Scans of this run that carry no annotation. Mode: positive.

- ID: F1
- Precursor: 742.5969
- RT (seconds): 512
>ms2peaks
- x 383.3135 height 6
- x 397.3310 height 23
- x 409.3303 height 12
- x 457.3312 height 7
- x 575.5016 height 10
- x 625.5164 height 9
- x 701.5114 height 7
- x 713.5731 height 5
- x 730.5944 height 100
- x 742.5950 height 76
$$$$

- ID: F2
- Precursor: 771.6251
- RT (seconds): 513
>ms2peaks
- x 281.0508 height 4
- x 299.0622 height 13
- x 355.0704 height 5
- x 359.0274 height 8
- x 415.0355 height 7
- x 429.0875 height 9
- x 503.1053 height 12
- x 758.2211 height 100
- x 758.5684 height 3
- x 771.6171 height 17
$$$$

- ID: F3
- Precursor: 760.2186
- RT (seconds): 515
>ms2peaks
- x 184.0729 height 13
- x 281.0504 height 4
- x 299.0609 height 5
- x 301.0589 height 3
- x 431.0865 height 4
- x 435.3483 height 6
- x 505.1058 height 8
- x 756.5561 height 14
- x 756.6138 height 40
- x 760.2214 height 100
$$$$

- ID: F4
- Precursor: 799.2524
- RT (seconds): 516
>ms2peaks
- x 184.0732 height 4
- x 217.0175 height 59
- x 411.0466 height 100
- x 587.0545 height 29
- x 605.0746 height 35
- x 759.5697 height 9
- x 760.2218 height 57
- x 760.5830 height 25
- x 781.0827 height 14
- x 799.2471 height 24
$$$$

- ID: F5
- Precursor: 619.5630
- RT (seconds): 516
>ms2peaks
- x 252.2691 height 11
- x 253.2742 height 6
- x 264.2687 height 100
- x 265.2725 height 81
- x 282.2783 height 15
- x 283.2846 height 13
- x 354.3698 height 3
- x 589.6124 height 6
- x 601.6097 height 28
- x 619.5613 height 58
$$$$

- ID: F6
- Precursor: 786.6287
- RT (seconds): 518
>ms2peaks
- x 184.0730 height 100
- x 392.2925 height 6
- x 395.3530 height 14
- x 645.6177 height 5
- x 668.5878 height 4
- x 668.6514 height 4
- x 711.5518 height 100
- x 784.1249 height 5
$$$$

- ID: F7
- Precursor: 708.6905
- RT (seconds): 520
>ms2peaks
- x 395.3138 height 11
- x 397.3315 height 29
- x 407.3160 height 7
- x 421.3318 height 36
- x 575.5040 height 42
- x 579.5357 height 20
- x 589.5201 height 15
- x 603.5263 height 9
- x 694.5996 height 75
- x 694.6812 height 100
$$$$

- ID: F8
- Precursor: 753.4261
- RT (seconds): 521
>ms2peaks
- x 379.3946 height 4
- x 409.3259 height 3
- x 421.3281 height 3
- x 575.5046 height 5
- x 603.5254 height 5
- x 694.5986 height 12
- x 694.6785 height 14
- x 708.6061 height 24
- x 708.6938 height 4
- x 753.4284 height 100
$$$$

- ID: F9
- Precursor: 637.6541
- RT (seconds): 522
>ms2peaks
- x 250.2540 height 2
- x 252.2686 height 4
- x 264.2688 height 45
- x 265.2719 height 20
- x 282.2786 height 6
- x 283.2827 height 3
- x 600.6083 height 6
- x 601.6102 height 9
- x 618.6190 height 55
- x 619.6227 height 100
$$$$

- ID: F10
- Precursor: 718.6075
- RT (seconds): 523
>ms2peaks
- x 184.0731 height 4
- x 262.2536 height 14
- x 264.2688 height 4
- x 603.5393 height 4
- x 644.6347 height 48
- x 658.6114 height 47
- x 662.5430 height 100
- x 662.6461 height 10
- x 683.5999 height 4
- x 701.6107 height 5
$$$$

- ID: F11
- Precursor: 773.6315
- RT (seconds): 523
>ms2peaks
- x 59.0632 height 7
- x 184.0723 height 12
- x 397.3342 height 5
- x 577.5168 height 5
- x 644.6353 height 27
- x 658.6099 height 27
- x 662.5410 height 45
- x 662.6437 height 6
- x 718.6033 height 49
- x 773.6318 height 100
$$$$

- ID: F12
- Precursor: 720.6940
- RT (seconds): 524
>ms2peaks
- x 407.3158 height 11
- x 421.3318 height 85
- x 423.3460 height 87
- x 435.3476 height 9
- x 579.5353 height 18
- x 587.5089 height 8
- x 601.5174 height 100
- x 615.5357 height 11
- x 703.5873 height 15
- x 720.6922 height 42
$$$$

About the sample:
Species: Rattus norvegicus
Study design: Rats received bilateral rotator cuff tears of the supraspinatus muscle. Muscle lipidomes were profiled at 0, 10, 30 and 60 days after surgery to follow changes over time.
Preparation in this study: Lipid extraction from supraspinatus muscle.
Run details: setting: left shoulder; time: 30 days after surgery; health: rotator cuff tear; material: supraspinatus muscle
Title: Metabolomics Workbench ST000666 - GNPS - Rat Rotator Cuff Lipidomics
